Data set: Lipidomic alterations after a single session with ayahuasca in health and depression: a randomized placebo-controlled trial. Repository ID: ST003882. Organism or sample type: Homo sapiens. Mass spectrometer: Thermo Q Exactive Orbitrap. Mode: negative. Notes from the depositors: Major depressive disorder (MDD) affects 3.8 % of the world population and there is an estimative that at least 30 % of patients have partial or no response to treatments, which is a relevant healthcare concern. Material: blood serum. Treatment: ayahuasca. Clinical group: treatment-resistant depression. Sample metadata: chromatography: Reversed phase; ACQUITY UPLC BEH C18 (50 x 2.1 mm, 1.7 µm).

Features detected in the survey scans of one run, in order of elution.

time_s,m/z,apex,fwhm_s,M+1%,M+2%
502,168.0196,1.9e5,24,-,-
502,213.0155,1.4e5,21,-,-
502,274.9619,1.4e5,8,-,-
502,387.3290,1.3e5,7,-,-
503,253.2173,2.8e5,32,-,-
503,116.9285,1.9e5,31,-,-
503,675.5420,1.9e5,12,-,-
503,319.0338,1.7e5,27,-,-
503,315.1811,1.7e5,6,-,-
503,357.1918,1.4e5,17,-,-
503,693.3018,1.2e5,4,-,-
503,285.1343,1.2e5,10,-,-
503,414.8866,2.5e5,90,-,-
503,174.9925,2.0e5,9,-,-
503,255.1237,1.6e5,4,-,-
503,327.2542,1.3e5,4,-,-
503,301.0776,1.2e5,7,-,-
504,663.5281,2.6e5,12,-,-
504,565.2678,2.5e5,11,-,-
504,466.0416,1.9e5,22,-,-
504,245.9970,1.9e5,37,-,-
504,359.1709,1.8e5,43,-,-
504,330.8927,1.8e5,20,-,-
504,123.9020,1.7e5,12,-,-
504,671.2963,1.4e5,14,-,-
504,551.3427,1.2e5,7,-,-
504,213.1133,9.6e4,6,-,-
505,492.2466,3.2e5,41,-,-
505,479.2237,2.5e5,6,-,-
505,377.0035,2.1e5,29,-,-
505,448.2914,2.0e5,7,-,-
505,445.2432,1.9e5,9,-,-
505,853.5339,1.6e5,6,-,-
505,156.0050,1.5e5,13,-,-
505,301.0108,1.2e5,17,-,-
505,234.1578,1.9e5,15,-,-
505,141.0625,1.6e5,9,-,-
506,548.3151,3.0e5,4,-,-
506,641.2608,2.5e5,11,-,-
506,913.5563,2.4e5,4,-,-
506,378.0590,1.8e5,9,-,-
506,300.2626,1.6e5,44,-,-
506,248.0799,1.5e5,21,-,-
507,460.3306,3.3e5,22,-,-
507,647.5111,3.0e5,42,-,-
507,487.2095,2.7e5,15,-,-
507,503.2128,1.6e5,7,-,-
507,229.1442,1.6e5,17,-,-
507,271.2280,1.4e5,11,-,-
507,285.2071,1.2e5,8,-,-
508,243.1237,2.4e5,22,-,-
508,687.5412,2.0e5,17,-,-
508,264.9461,1.7e5,9,-,-
508,517.2797,1.6e5,15,-,-
508,312.2988,1.5e5,25,-,-
508,423.2600,1.5e5,8,-,-
508,311.9016,1.4e5,17,-,-
508,257.2398,1.4e5,19,-,-
508,298.1565,1.4e5,18,-,-
508,763.5872,1.1e5,6,-,-
508,267.2330,2.6e5,33,-,-
508,444.2482,2.2e5,4,-,-
508,336.9097,2.1e5,34,-,-
508,203.0294,1.9e5,17,-,-
508,241.1447,1.8e5,12,-,-
508,257.1031,1.5e5,5,-,-
508,127.9966,1.1e5,3,-,-
509,199.0455,2.3e5,35,-,-
509,415.2325,1.9e5,9,-,-
509,216.9177,1.6e5,44,-,-
510,369.3010,3.0e5,11,-,-
510,841.5779,1.8e5,6,-,-
510,271.1190,1.6e5,18,-,-
510,141.0535,1.4e5,14,-,-
511,537.4876,2.7e5,28,-,-
511,593.5150,2.4e5,9,-,-
511,178.0954,1.7e5,41,-,-
511,407.2942,1.4e5,4,-,-
511,245.9969,1.3e5,4,-,-
511,113.0608,1.2e5,14,-,-
511,141.0121,3.0e5,6,-,-
511,437.0253,1.8e5,27,-,-
511,116.0800,1.5e5,9,-,-
511,147.9630,1.1e5,7,-,-
512,137.0275,3.8e5,7,-,-
512,625.2865,3.2e5,40,-,-
512,845.6100,3.1e5,6,86,-
512,717.4618,3.0e5,47,-,-
512,284.0302,2.3e5,8,-,-
512,357.1918,2.2e5,11,-,-
512,616.2720,2.1e5,6,-,-
512,327.2541,1.7e5,12,-,-
512,276.9429,1.6e5,6,-,-
512,243.1601,1.5e5,12,-,-
512,403.3246,1.5e5,10,-,-
512,624.2357,1.4e5,8,-,-
513,509.3579,3.8e5,8,-,-
513,438.2784,1.7e5,7,-,-
513,392.9052,1.7e5,7,-,-
513,564.2764,1.6e5,4,-,-
514,413.2212,1.5e5,6,-,-
514,621.2978,2.7e5,15,-,-
514,431.2277,2.4e5,19,-,-
514,698.3284,2.1e5,6,-,-
514,141.0611,2.0e5,35,-,-
514,112.9823,1.6e5,10,-,-
514,359.2080,1.6e5,14,-,-
514,148.9701,1.4e5,7,-,-
515,621.2078,3.2e5,35,-,-
515,282.2523,2.2e5,24,-,-
515,393.1709,2.1e5,20,-,-
515,225.1130,1.9e5,10,-,-
515,356.9648,1.7e5,5,-,-
515,474.8538,1.4e5,4,-,-
515,345.1555,1.2e5,9,-,-
516,273.1345,2.5e5,7,-,-
516,789.6127,2.3e5,44,-,-
516,201.0768,1.8e5,32,-,-
516,323.2205,1.7e5,12,-,-
516,466.0484,1.6e5,14,-,-
516,239.1290,1.6e5,21,-,-
516,215.1289,1.3e5,12,-,-
516,253.1446,1.2e5,4,-,-
516,217.0137,4.0e5,19,-,-
516,248.0800,2.6e5,11,-,-
516,336.9641,2.4e5,12,-,-
516,127.0399,1.7e5,9,-,-
516,396.9834,1.7e5,12,-,-
516,259.1552,1.3e5,4,-,-
516,241.1808,1.3e5,4,-,-
516,227.0925,1.3e5,16,-,-
516,173.0818,1.2e5,16,-,-
517,487.2897,3.5e5,55,-,-
517,466.5776,2.4e5,17,-,-
517,765.2862,2.1e5,18,-,-
517,270.2523,2.1e5,20,-,-
517,446.2605,1.9e5,9,-,-
517,387.2750,1.7e5,6,-,-
517,412.8959,1.5e5,12,-,-
517,466.0348,1.5e5,8,-,-
517,376.2960,1.3e5,9,-,-
518,687.5724,3.0e5,34,-,-
518,551.3428,2.6e5,19,-,-
518,517.2798,2.4e5,11,-,-
518,543.3210,2.2e5,14,-,-
518,434.9331,2.1e5,17,-,-
518,283.1920,1.1e5,8,-,-
518,116.4550,9.8e4,9,-,-
519,180.0667,1.5e5,11,-,-
519,371.1704,1.3e5,7,-,-
519,466.3373,3.9e5,22,-,-
519,387.0258,3.2e5,35,-,-
519,159.9756,2.8e5,32,-,-
519,135.0451,2.5e5,36,-,-
519,314.9803,2.2e5,30,-,-
519,300.2625,2.0e5,5,-,-
519,382.0121,2.0e5,29,-,-
519,168.0302,1.8e5,11,-,-
519,285.0264,1.6e5,14,-,-
520,835.5343,2.9e5,6,-,-
520,913.5558,2.7e5,12,-,-
520,663.5287,2.5e5,4,-,-
520,298.1565,2.1e5,5,-,-
520,123.9020,2.1e5,27,-,-
520,852.6124,1.7e5,6,-,-
521,137.0274,3.8e5,11,-,-
521,285.2707,2.7e5,15,-,-
521,931.5677,2.5e5,10,-,-
521,331.1397,2.3e5,14,-,-
521,586.3341,2.2e5,31,-,-
521,300.0810,2.1e5,32,-,-
521,465.3708,2.0e5,7,-,-
521,257.1396,1.9e5,30,-,-
521,241.1446,1.7e5,17,-,-
521,467.2309,1.5e5,10,-,-
521,361.1868,1.4e5,9,-,-
521,153.0920,1.1e5,4,-,-
521,423.3840,3.9e5,40,-,-
521,329.1606,2.2e5,18,-,-
521,203.0294,2.2e5,18,-,-
521,217.1080,2.1e5,21,-,-
521,665.3164,1.9e5,21,-,-
521,127.9965,1.8e5,12,-,-
522,325.3112,3.7e5,30,-,-
522,228.0453,3.0e5,32,-,-
522,529.2691,2.2e5,21,-,-
522,118.9695,2.2e5,13,-,-
522,203.9907,2.0e5,48,-,-
522,141.0626,1.9e5,5,-,-
522,224.9929,1.8e5,28,-,-
522,271.1188,1.7e5,8,-,-
522,125.0971,1.7e5,55,-,-
522,276.9428,1.5e5,7,-,-
522,403.2329,1.3e5,7,-,-
522,255.9491,1.3e5,12,-,-
523,141.0111,3.5e5,40,-,-
523,234.1579,1.9e5,15,-,-
523,279.0390,1.8e5,12,-,-
523,291.0075,1.7e5,21,-,-
523,387.2032,1.6e5,9,-,-
523,766.2872,1.6e5,8,-,-
523,156.0050,1.5e5,5,-,-
523,118.9182,1.3e5,22,-,-
524,396.3479,3.9e5,7,-,-
524,492.2466,3.0e5,34,-,-
524,794.5697,2.0e5,12,-,-
524,470.3110,1.9e5,9,-,-
524,365.0318,2.6e5,22,-,-
524,839.5740,2.1e5,24,-,-
524,287.0447,1.8e5,12,-,-
524,224.0233,1.7e5,14,-,-
524,623.2963,1.4e5,8,-,-
525,417.3408,3.5e5,55,-,-
525,515.2812,3.1e5,59,-,-
525,542.3005,3.0e5,28,-,-
525,407.2938,2.7e5,12,-,-
525,401.2186,2.6e5,9,-,-
525,425.3642,2.3e5,8,-,-
525,366.2703,2.3e5,40,-,-
525,853.5351,2.2e5,24,-,-
525,588.3077,1.8e5,6,-,-
525,532.2862,1.8e5,19,-,-
525,126.9872,1.6e5,8,-,-
525,183.0330,1.5e5,9,-,-
526,484.2645,4.0e5,29,-,-
526,141.0225,3.9e5,32,-,-
526,793.5676,3.5e5,32,-,-
526,525.3093,3.4e5,65,-,-
526,463.2925,2.8e5,8,-,-
526,242.1761,2.8e5,36,-,-
526,548.2976,2.8e5,4,-,-
526,407.1866,2.3e5,18,-,-
526,681.3026,2.2e5,8,-,-
526,319.0337,2.1e5,19,-,-
526,364.9856,2.1e5,17,-,-
526,415.2331,2.0e5,12,-,-
526,360.0169,2.0e5,14,-,-
526,625.2344,1.9e5,9,-,-
526,403.1968,1.7e5,8,-,-
526,259.1553,1.7e5,8,-,-
526,341.2333,1.6e5,9,-,-
526,633.4938,1.5e5,13,-,-
526,183.0046,1.4e5,11,-,-
526,127.0399,1.4e5,7,-,-
526,297.2800,4.0e5,15,-,-
526,217.0137,3.7e5,7,-,-
526,840.5758,3.4e5,45,-,-
526,565.2672,3.2e5,8,-,-
526,463.3278,3.0e5,20,-,-
526,675.5422,2.4e5,4,-,-
526,412.8958,2.3e5,11,-,-
526,585.2765,2.1e5,7,-,-
526,330.8928,1.8e5,17,-,-
526,302.9990,1.7e5,18,-,-
526,168.0197,1.6e5,12,-,-
526,116.0799,1.4e5,5,-,-
527,381.3376,2.5e5,9,-,-
527,517.3016,1.9e5,20,-,-
527,449.0996,1.8e5,6,-,-
527,213.0154,1.8e5,18,-,-
527,315.1810,1.8e5,13,-,-
527,408.2866,1.7e5,5,-,-
527,466.4331,1.6e5,9,-,-
527,229.1079,1.5e5,7,-,-
527,259.1192,1.3e5,6,-,-
528,544.2310,3.6e5,22,-,-
528,228.0453,2.6e5,9,-,-
528,473.2820,2.1e5,17,-,-
528,485.2136,2.0e5,6,-,-
528,229.0446,1.5e5,6,-,-
529,379.2522,3.8e5,19,-,-
529,269.0133,2.3e5,11,-,-
529,125.0971,2.2e5,10,-,-
529,411.3483,2.0e5,14,-,-
529,358.9455,1.8e5,23,-,-
529,112.0015,1.8e5,4,-,-
529,293.8912,1.7e5,6,-,-
529,356.9648,1.3e5,6,-,-
529,118.0410,1.3e5,4,-,-
529,149.0607,1.2e5,10,-,-
529,217.0875,1.8e5,39,-,-
529,227.0923,1.4e5,5,-,-
530,209.0041,2.0e5,9,-,-
530,186.1135,1.3e5,4,-,-
531,558.3012,2.1e5,4,-,-
531,287.0445,1.8e5,4,-,-
531,255.9487,1.6e5,7,-,-
531,202.9969,1.4e5,7,-,-
531,509.3580,4.2e5,5,-,-
531,671.2956,3.1e5,17,-,-
531,216.9944,2.9e5,10,-,-
531,248.0798,2.4e5,5,-,-
531,336.9642,2.2e5,8,-,-
531,264.9461,1.4e5,7,-,-
531,255.1238,1.0e5,10,-,-
532,731.4772,3.0e5,18,-,-
532,693.3011,2.6e5,35,-,-
532,466.5738,2.3e5,20,-,-
532,640.2652,2.3e5,12,-,-
532,116.2039,2.2e5,54,-,-
532,517.2800,1.9e5,13,-,-
532,345.1554,1.6e5,9,-,-
532,215.1288,1.4e5,9,-,-
532,168.0303,1.0e5,6,-,-
533,141.0112,3.5e5,17,-,-
533,548.2976,3.1e5,9,-,-
533,852.6124,2.5e5,27,-,-
533,789.6125,2.0e5,17,-,-
533,545.2281,1.7e5,9,-,-
533,581.5153,1.6e5,11,-,-
534,217.0135,3.9e5,32,-,-
534,141.0224,3.9e5,19,-,-
534,299.1498,2.6e5,35,-,-
534,510.3539,2.4e5,7,-,-
534,509.3157,1.8e5,6,-,-
534,285.2073,1.8e5,7,-,-
534,300.2628,1.7e5,9,-,-
534,413.2213,1.4e5,7,-,-
534,304.9641,2.6e5,40,-,-
534,199.1340,2.1e5,6,-,-
534,393.1708,1.8e5,8,-,-
534,425.3640,1.8e5,6,-,-
534,434.8605,1.7e5,12,-,-
534,301.0775,1.3e5,7,-,-
535,519.3487,3.1e5,20,-,-
535,301.0111,1.9e5,8,-,-
535,830.5907,1.7e5,12,-,-
535,476.9855,1.6e5,8,-,-
535,201.0768,1.1e5,9,-,-
535,149.0095,1.0e5,9,-,-
536,465.3708,2.1e5,6,-,-
536,116.9285,1.9e5,4,-,-
536,116.4532,1.5e5,65,-,-
536,431.2282,1.4e5,11,-,-
536,116.0800,1.4e5,12,-,-
536,276.9426,1.1e5,6,-,-
536,137.0275,4.2e5,13,-,-
536,855.5914,3.2e5,17,-,-
536,116.3283,3.1e5,66,-,-
536,441.0187,2.8e5,18,-,-
536,174.9924,2.2e5,90,-,-
536,331.1398,2.2e5,24,-,-
536,257.1395,2.0e5,19,-,-
536,279.0391,1.7e5,19,-,-
536,687.3095,1.5e5,4,-,-
537,140.9722,2.0e5,63,-,-
537,659.5487,1.7e5,5,-,-
537,459.2620,1.5e5,4,-,-
538,415.2333,2.1e5,10,-,-
538,209.9689,2.1e5,10,-,-
539,141.0229,3.5e5,6,-,-
539,389.2902,1.9e5,74,-,-
539,203.0293,1.8e5,26,-,-
539,224.0232,1.6e5,9,-,-
539,389.1822,1.4e5,14,-,-
539,475.2535,1.2e5,5,-,-
539,100.9336,2.7e5,4,-,-
539,803.2634,1.9e5,8,-,-
539,155.1076,1.8e5,15,-,-
539,227.1289,1.7e5,5,-,-
539,913.5559,1.7e5,6,-,-
539,466.4331,1.7e5,7,-,-
539,535.4718,1.3e5,5,-,-
540,465.0462,4.1e5,22,-,-
540,931.5682,1.8e5,9,-,-
540,385.1879,1.8e5,4,-,-
540,625.2356,1.7e5,6,-,-
540,112.0016,1.7e5,9,-,-
540,333.1554,1.2e5,7,-,-
541,126.9050,2.4e5,29,-,-
541,187.0976,2.3e5,15,-,-
541,766.2877,2.2e5,4,-,-
541,146.0247,2.0e5,4,-,-
541,302.9989,1.9e5,7,-,-
541,647.5112,1.9e5,10,-,-
541,176.9809,1.8e5,9,-,-
541,369.3018,1.7e5,9,-,-
542,367.3583,3.7e5,13,-,-
542,564.3436,3.1e5,5,-,-
542,365.0317,2.1e5,17,-,-
542,354.0138,1.6e5,18,-,-
542,563.2752,3.9e5,43,-,-
542,694.2480,2.8e5,36,-,-
542,548.2590,2.7e5,19,-,-
542,408.2864,2.2e5,9,-,-
542,577.5210,2.0e5,5,-,-
542,298.1567,1.9e5,26,-,-
542,485.2133,1.8e5,15,-,-
542,139.0765,1.7e5,4,-,-
542,243.1602,1.7e5,10,-,-
542,393.1712,1.5e5,5,-,-
542,336.9099,1.5e5,16,-,-
543,466.3373,3.8e5,7,-,-
543,259.1551,1.8e5,13,-,-
543,211.1340,1.8e5,7,-,-
543,257.1031,1.7e5,19,-,-
543,407.2938,1.6e5,7,-,-
543,255.9488,1.4e5,11,-,-
543,593.3158,1.3e5,8,-,-
544,495.3176,2.8e5,29,-,-
